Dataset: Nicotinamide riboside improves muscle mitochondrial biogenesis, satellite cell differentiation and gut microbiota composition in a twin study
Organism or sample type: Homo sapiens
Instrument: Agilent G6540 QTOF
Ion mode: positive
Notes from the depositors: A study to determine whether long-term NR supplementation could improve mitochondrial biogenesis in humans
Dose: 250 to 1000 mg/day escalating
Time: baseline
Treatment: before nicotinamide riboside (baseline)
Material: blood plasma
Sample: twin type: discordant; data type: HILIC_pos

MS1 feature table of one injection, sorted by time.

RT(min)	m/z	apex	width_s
4.06	195.185	5.4e2	12
4.06	601.471	5.1e2	2
4.06	454.368	4.0e2	6
4.07	469.392	6.1e2	33
4.07	213.197	4.2e2	5
4.07	496.338	4.1e2	9
4.08	301.248	5.5e2	4
4.08	158.040	5.3e2	5
4.08	209.137	5.1e2	9
4.08	289.292	4.9e2	7
4.08	312.156	4.0e2	10
4.09	177.142	6.7e2	5
4.09	60.076	5.3e2	6
4.10	124.087	2.1e3	59
4.10	364.340	1.1e3	39
4.10	266.223	9.5e2	23
4.10	364.308	4.0e2	9
4.10	688.517	3.9e2	9
4.11	153.138	4.8e2	9
4.13	282.277	5.9e2	3
4.13	299.138	4.6e2	7
4.13	350.111	3.8e2	4
4.13	167.154	3.8e2	7
4.13	184.141	3.7e2	6
4.14	384.346	7.8e2	3
4.14	111.091	6.6e2	6
4.14	109.076	4.2e2	9
4.14	173.129	3.8e2	4
4.15	146.092	5.8e2	7
4.16	227.173	1.3e3	28
4.16	322.284	8.2e2	7
4.16	152.071	8.0e2	3
4.16	300.203	5.9e2	23
4.16	229.199	5.8e2	4
4.16	680.512	5.7e2	13
4.16	199.179	5.6e2	7
4.16	153.102	4.3e2	12
4.17	497.423	7.1e2	13
4.17	282.279	6.1e2	10
4.17	169.133	5.0e2	8
